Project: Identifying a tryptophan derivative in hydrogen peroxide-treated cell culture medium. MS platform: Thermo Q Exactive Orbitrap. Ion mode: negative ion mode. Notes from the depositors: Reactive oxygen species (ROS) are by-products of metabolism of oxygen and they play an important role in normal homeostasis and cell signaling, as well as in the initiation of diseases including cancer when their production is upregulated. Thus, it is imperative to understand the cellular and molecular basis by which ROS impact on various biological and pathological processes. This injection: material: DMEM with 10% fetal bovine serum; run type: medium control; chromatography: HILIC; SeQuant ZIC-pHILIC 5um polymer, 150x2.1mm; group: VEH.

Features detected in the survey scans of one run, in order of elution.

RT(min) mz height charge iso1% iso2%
12.43 94.9630 6.4e4 - - -
12.43 172.0123 5.4e4 - - -
12.43 173.0827 2.1e4 - - -
12.45 107.0433 7.8e4 - - -
12.45 150.0663 5.1e4 - - -
12.45 166.9566 5.0e4 - - -
12.45 156.9542 2.8e4 - - -
12.47 118.9172 3.0e4 - - -
12.49 229.0117 1.4e5 1 6 -
12.49 313.9312 1.3e5 1 16 -
12.49 325.0550 9.5e4 1 9 -
12.49 140.9646 6.2e4 - - -
12.49 234.9321 2.3e4 - - -
12.52 94.9625 7.3e4 - - -
12.52 336.0622 4.0e4 - - -
12.52 322.0449 3.4e4 - - -
12.52 323.0481 3.0e4 - - -
12.52 239.0164 3.0e4 - - -
12.52 324.0517 2.8e4 - - -
12.52 237.9502 2.2e4 - - -
12.54 193.0348 8.4e4 - - -
12.54 243.0236 3.7e4 - - -
12.54 184.9673 3.7e4 - - -
12.54 276.9317 2.9e4 - - -
12.54 168.9479 2.6e4 - - -
12.54 247.0307 2.3e4 - - -
12.54 219.0619 2.2e4 - - -
12.56 104.0343 4.0e4 - - -
12.56 223.0755 3.7e4 - - -
12.59 91.0390 8.4e4 - - -
12.59 94.9962 7.1e4 - - -
12.59 93.0179 4.6e4 - - -
12.59 148.9638 2.5e4 - - -
12.61 259.0225 1.7e5 1 7 -
12.61 355.0292 4.0e4 - - -
12.61 258.9211 3.0e4 - - -
12.61 136.8622 2.1e4 - - -
12.63 170.8325 2.6e4 - - -
12.65 170.9962 4.4e4 - - -
12.68 377.0237 6.5e4 - - -
12.68 371.0066 4.2e4 - - -
12.68 332.9471 3.5e4 - - -
12.70 194.9963 3.3e4 - - -
12.77 93.0179 4.7e4 - - -
12.77 228.9316 4.5e4 - - -
12.77 152.9702 2.6e4 - - -
12.77 148.9610 2.3e4 - - -
12.79 137.0556 1.9e5 - - -
12.79 136.9982 1.3e5 - - -
12.79 96.9591 1.1e5 - - -
12.79 163.0240 4.5e4 - - -
12.79 130.9976 3.7e4 - - -
12.82 144.9745 1.2e5 - - -
12.82 80.0107 5.6e4 - - -
12.82 188.9387 5.5e4 - - -
12.82 180.9574 4.2e4 - - -
12.84 138.0308 4.4e4 - - -
12.84 150.9372 3.5e4 - - -
12.84 388.9712 3.4e4 - - -
12.84 138.0274 3.0e4 - - -
12.84 72.0161 2.7e4 - - -
12.84 192.9844 2.4e4 - - -
12.84 72.9920 2.1e4 - - -
12.86 92.0334 1.7e5 - - -
12.86 156.9422 1.2e5 - - -
12.86 159.0087 1.1e5 - - -
12.86 74.0228 9.7e4 - - -
12.86 91.0389 6.8e4 - - -
12.86 122.9666 6.1e4 - - -
12.86 90.0267 6.1e4 - - -
12.86 222.9145 5.8e4 - - -
12.86 91.0300 4.6e4 - - -
12.86 181.0135 3.7e4 - - -
12.86 74.9986 3.6e4 - - -
12.86 73.0194 3.0e4 - - -
12.86 283.0487 2.2e4 - - -
12.88 162.9593 8.8e4 - - -
12.88 71.0127 4.7e4 - - -
12.88 136.0519 3.9e4 - - -
12.88 199.0015 3.7e4 - - -
12.88 134.9597 3.3e4 - - -
12.88 157.0020 2.8e4 - - -
12.88 310.9933 2.7e4 - - -
12.88 154.9952 2.6e4 - - -
12.90 145.0510 1.2e5 - - -
12.90 135.0486 9.8e4 1 18 -
12.90 91.0290 8.9e4 - - -
12.90 131.0353 8.9e4 - - -
12.90 122.0350 7.4e4 - - -
12.90 148.0507 7.0e4 - - -
12.90 147.0667 4.7e4 - - -
12.90 157.0512 4.5e4 - - -
12.90 159.0669 4.4e4 - - -
12.90 186.0778 4.3e4 - - -
12.90 150.0663 4.3e4 - - -
12.90 130.0401 3.7e4 - - -
12.90 171.0669 3.4e4 - - -
12.90 175.0617 3.3e4 - - -
12.90 133.9890 3.3e4 - - -
12.90 189.0775 2.9e4 - - -
12.90 160.0507 2.2e4 - - -
12.93 134.9922 5.3e4 - - -
12.93 132.9862 4.1e4 - - -
12.93 137.1143 3.1e4 - - -
12.93 134.0463 2.6e4 - - -
12.95 204.9128 2.1e4 - - -
12.97 96.9762 1.7e5 - - -
12.99 94.9965 6.2e4 - - -
13.04 83.0240 1.5e5 - - -
13.04 121.0285 8.2e4 - - -
13.04 237.9911 3.6e4 - - -
13.04 538.0482 3.2e4 - - -
13.04 239.9978 3.1e4 - - -
13.06 241.0012 2.0e5 - - -
13.06 289.0332 9.8e4 - - -
13.06 203.0668 6.3e4 - - -
13.06 206.0769 5.5e4 1 19 -
13.06 204.0702 2.6e4 - - -
13.08 238.9945 6.7e4 - - -
13.08 236.9877 5.7e4 - - -
13.08 240.0048 4.7e4 - - -
13.08 283.0238 4.3e4 1 30 27
13.08 136.8622 3.3e4 - - -
13.11 590.0414 9.3e4 1 14 -
13.11 318.9788 5.4e4 - - -
13.11 266.0882 3.2e4 - - -
13.11 587.0320 2.8e4 - - -
13.13 283.5254 1.8e5 - - -
13.13 360.0113 1.5e5 - - -
13.13 282.0336 1.4e5 - - -
13.13 219.0357 1.4e5 1 11 14
13.13 373.5574 1.3e5 - - -
13.13 241.0304 1.2e5 - - -
13.13 438.9848 1.1e5 1 17 10
13.13 221.0598 9.2e4 - - -
13.13 151.0617 8.7e4 - - -
13.13 91.0390 8.4e4 - - -
13.13 325.0772 5.6e4 - - -
13.13 246.9679 5.5e4 - - -
13.13 282.5220 5.5e4 - - -
13.13 282.0204 4.9e4 - - -
13.13 196.0123 4.5e4 - - -
13.13 406.9028 4.4e4 1 22 -
13.13 336.8987 4.1e4 1 25 -
13.13 139.0061 3.8e4 - - -
13.13 372.5538 3.7e4 - - -
13.13 373.0557 3.7e4 - - -
13.13 589.0383 3.4e4 2 47 -
13.13 372.0525 3.0e4 - - -
13.13 463.0945 2.9e4 - - -
13.13 487.1197 2.8e4 - - -
13.13 374.0592 2.6e4 - - -
13.13 437.9886 2.6e4 - - -
13.13 321.0636 2.5e4 - - -
13.13 323.0704 2.5e4 - - -
13.13 256.9956 2.3e4 - - -
13.15 263.0385 2.0e5 1 8 -
13.15 235.0134 1.6e5 1 8 -
13.15 87.0077 1.1e5 - - -
13.15 366.1093 1.1e5 - - -
13.15 125.0234 7.5e4 - - -
13.15 245.0277 6.4e4 - - -
13.15 99.0077 5.0e4 - - -
13.15 219.0482 4.4e4 - - -
13.15 141.0184 3.9e4 - - -
13.15 205.0520 3.7e4 - - -
13.15 285.0205 3.5e4 - - -
13.15 435.1262 3.3e4 - - -
13.15 195.0503 2.9e4 - - -
13.15 588.0350 2.9e4 - - -
13.15 444.1136 2.8e4 - - -
13.15 445.0829 2.5e4 - - -
13.15 547.1694 2.4e4 - - -
13.15 298.9897 2.1e4 - - -
13.17 217.0588 3.0e4 - - -
13.17 124.0064 2.4e4 - - -
13.17 67.6435 2.1e4 - - -
13.20 221.0120 1.0e5 - - -
13.20 161.0084 9.9e4 - - -
13.20 239.0227 8.3e4 - - -
13.20 317.0003 4.7e4 - - -
13.20 241.0178 4.1e4 - - -
13.20 355.0108 3.1e4 - - -
13.20 257.0335 3.0e4 - - -
13.20 146.0449 2.7e4 - - -
13.20 319.0437 2.6e4 - - -
13.20 149.0550 2.3e4 - - -
13.22 299.0151 1.1e5 - - -
13.22 148.0710 3.9e4 - - -
13.22 157.0496 2.3e4 - - -
13.22 250.0865 2.1e4 - - -
13.25 94.9960 5.8e4 - - -
13.25 320.9970 3.1e4 - - -
13.27 208.9341 1.7e5 - - -
13.29 210.9312 6.7e4 - - -
13.29 276.0071 2.5e4 - - -
13.29 91.0053 2.2e4 - - -
13.31 235.9534 1.5e5 - - -
13.31 174.9541 6.5e4 - - -
13.31 182.9962 2.2e4 - - -
13.34 272.0001 3.9e4 - - -
13.34 96.9511 2.3e4 - - -
13.36 94.9631 5.4e4 - - -
13.36 145.0511 4.5e4 - - -
13.36 362.0513 3.7e4 - - -
13.38 74.9927 1.7e5 - - -
13.38 181.0135 1.0e5 1 11 -
13.38 313.9312 5.1e4 - - -
13.38 189.0399 2.3e4 - - -
13.40 137.0235 3.3e4 - - -
13.45 203.0555 3.1e4 - - -
13.48 133.0326 1.9e5 - - -
13.48 135.0393 1.8e5 - - -
13.48 91.0494 7.1e4 - - -
13.48 456.0872 2.7e4 - - -
13.48 162.0221 2.2e4 - - -
13.50 428.0911 1.3e5 1 17 -
13.50 425.0813 7.7e4 1 46 -
13.50 427.0880 3.5e4 - - -
13.50 452.0803 3.0e4 - - -
13.50 89.0427 2.3e4 - - -
13.53 94.9965 5.5e4 - - -
13.53 429.0876 5.1e4 - - -
13.53 431.0945 3.2e4 - - -
13.55 219.5622 2.9e4 - - -
13.55 406.0054 2.3e4 - - -
13.57 440.1330 1.4e5 1 22 -
13.57 414.9777 2.8e4 - - -
13.57 96.9862 2.3e4 - - -
13.60 194.9459 6.3e4 - - -
13.62 177.0422 1.1e5 - - -
13.62 94.9960 5.3e4 - - -
13.62 136.9486 5.1e4 - - -
13.64 136.8622 2.2e4 - - -
13.67 199.9687 8.9e4 - - -
13.67 196.9283 5.5e4 - - -
13.67 203.9759 5.1e4 - - -
13.67 224.9156 3.4e4 - - -
13.67 126.9026 2.6e4 - - -
13.67 214.9391 2.3e4 - - -
13.69 194.9053 6.7e4 - - -
13.69 216.9281 6.5e4 - - -
13.69 152.9262 6.0e4 - - -
13.69 312.8913 4.0e4 - - -
13.69 254.9133 3.7e4 - - -
13.69 176.9413 3.4e4 - - -
13.69 286.9122 2.8e4 - - -
13.69 96.9510 2.6e4 - - -
13.71 158.9432 7.9e4 - - -
13.71 118.9505 4.8e4 - - -
13.71 152.9854 3.0e4 - - -
13.71 176.9353 2.7e4 - - -
13.74 194.9393 3.9e4 - - -
13.76 252.9242 1.8e5 - - -
13.76 291.0940 6.7e4 1 24 -
13.76 136.9612 4.4e4 - - -
13.76 236.9212 2.4e4 - - -
13.76 180.9513 2.4e4 - - -
13.76 238.9102 2.1e4 - - -
13.78 330.9019 5.6e4 - - -
13.78 192.9190 3.8e4 - - -
13.78 288.0840 2.7e4 - - -
13.78 221.8002 2.3e4 - - -
13.78 128.9006 2.2e4 - - -
13.78 274.9064 2.1e4 - - -
13.80 340.0734 4.2e4 - - -
13.80 134.9721 3.4e4 - - -
13.80 348.9123 3.2e4 - - -
13.83 234.9135 6.5e4 - - -
13.83 170.9961 5.7e4 - - -
13.83 94.9632 4.6e4 - - -
13.83 135.9442 2.2e4 - - -
13.85 341.0767 1.6e5 1 23 -
13.85 338.0668 6.8e4 - - -
13.85 289.0680 4.7e4 - - -
13.85 91.0290 3.0e4 - - -
13.87 149.0083 1.3e5 - - -
13.87 339.0699 4.5e4 - - -
13.87 118.9976 3.7e4 - - -
13.90 259.0225 1.6e5 1 6 -
13.90 200.9858 2.9e4 - - -
13.92 348.9029 1.1e5 1 15 13
13.92 158.9337 3.4e4 - - -
13.92 271.9250 2.5e4 - - -
13.94 216.9186 4.9e4 - - -
13.97 93.0179 5.2e4 - - -
13.97 240.0367 3.0e4 - - -
13.97 139.0391 2.1e4 - - -
14.04 94.9918 8.1e4 - - -
14.04 353.0048 2.3e4 - - -
14.07 168.9804 1.0e5 - - -
14.07 116.9335 8.5e4 - - -
14.07 309.0778 7.3e4 - - -
14.07 622.9945 2.3e4 - - -
14.09 306.0723 6.6e4 - - -
14.09 305.0688 6.3e4 2 51 -
14.09 98.9657 6.3e4 - - -
14.09 305.5712 5.7e4 - - -
14.09 277.1055 3.7e4 - - -
14.09 638.1454 3.2e4 - - -
14.09 306.0661 3.0e4 - - -
14.09 679.0813 2.7e4 1 62 -
14.11 307.0756 2.0e5 - - -
14.11 91.0390 9.4e4 - - -
14.11 611.1461 9.3e4 - - -
14.11 683.0956 8.1e4 - - -
14.11 612.1487 7.2e4 - - -
14.11 685.0913 6.8e4 1 15 56
14.11 341.0425 5.1e4 - - -
14.11 681.0885 4.6e4 1 27 -
14.11 613.1407 3.6e4 - - -
14.11 137.9529 3.5e4 - - -
14.11 714.1303 3.4e4 - - -
14.11 678.0775 3.2e4 - - -
14.11 639.1493 3.1e4 1 64 -
14.11 303.6232 3.1e4 - - -
14.11 340.0389 2.8e4 - - -
14.11 342.0410 2.7e4 2 41 -
14.11 715.1330 2.6e4 - - -
14.14 643.1623 9.6e4 1 14 9
14.14 613.1533 9.5e4 - - -
14.14 719.1470 8.7e4 1 21 17
14.14 717.1403 6.4e4 1 36 -
14.14 641.1555 5.5e4 1 26 -
14.14 716.1378 2.7e4 - - -
14.14 118.9325 2.5e4 - - -
14.14 311.5853 2.2e4 - - -
14.17 206.3873 3.3e4 - - -
14.19 588.0764 2.4e4 - - -
14.21 93.0178 5.3e4 - - -
14.23 261.0728 2.1e4 - - -
14.25 114.9352 1.5e5 - - -
14.25 96.9415 9.6e4 - - -
14.25 255.0839 4.8e4 - - -
14.25 247.0570 3.7e4 - - -
14.25 189.0398 2.3e4 - - -
14.28 251.0705 3.1e4 - - -
14.28 253.0772 2.9e4 - - -
14.30 254.9107 2.8e4 - - -
14.30 96.9509 2.3e4 - - -
14.32 166.9742 1.9e5 - - -
14.32 105.9349 1.6e5 - - -
14.32 330.8923 8.3e4 1 14 15
14.32 244.9522 5.5e4 - - -
14.32 253.9142 4.3e4 1 23 -
14.34 271.9250 7.3e4 1 18 -
14.34 272.9217 6.1e4 - - -
14.34 194.9053 4.4e4 - - -
14.34 191.0191 3.0e4 - - -
14.34 426.8801 3.0e4 - - -
14.34 452.8768 2.1e4 1 26 -
14.37 262.9532 3.5e4 - - -
14.40 264.9424 1.8e5 - - -
14.40 288.9497 1.6e5 - - -
14.40 210.9718 9.6e4 - - -
14.40 216.9184 8.0e4 - - -
14.40 200.9857 4.7e4 - - -
14.40 287.9533 4.1e4 - - -
14.40 366.9271 3.2e4 - - -
14.40 186.9642 3.2e4 - - -
14.40 270.9389 3.2e4 - - -
14.40 228.9207 2.7e4 - - -
14.40 238.9006 2.2e4 - - -
14.42 158.9336 7.5e4 - - -
14.42 272.9145 7.3e4 - - -
14.42 254.9036 6.6e4 - - -
14.42 93.0178 5.3e4 - - -
14.42 374.8994 3.4e4 - - -
14.42 192.9094 3.1e4 - - -
14.42 296.9217 2.8e4 - - -
14.42 336.8683 2.5e4 - - -
14.42 208.9367 2.3e4 - - -
14.42 260.8733 2.2e4 - - -
14.44 238.8911 5.8e4 - - -
14.44 254.8561 2.3e4 - - -
14.44 156.9259 2.1e4 - - -
14.46 98.9654 5.2e4 - - -
14.46 336.8466 2.2e4 - - -
14.49 336.8591 1.6e5 - - -
14.49 79.9562 6.0e4 - - -
14.49 456.8088 4.4e4 - - -
14.49 330.8511 2.4e4 - - -
14.49 352.8329 2.2e4 - - -
14.49 138.9363 2.1e4 - - -
14.51 196.8732 2.1e4 - - -
14.53 91.0389 9.7e4 - - -
14.53 316.8727 4.0e4 - - -
14.53 217.9084 2.4e4 - - -
14.53 235.1700 2.2e4 - - -
14.56 292.8951 1.6e5 - - -
14.56 330.8420 1.4e5 - - -
14.56 314.8649 1.2e5 - - -
14.56 236.8833 1.1e5 - - -
14.56 97.9631 1.1e5 - - -
14.56 218.9048 1.0e5 - - -
14.56 232.8741 8.0e4 - - -
14.56 198.9183 6.6e4 - - -
14.56 412.8442 6.1e4 - - -
14.56 232.8831 6.0e4 - - -
14.56 198.9268 5.8e4 - - -
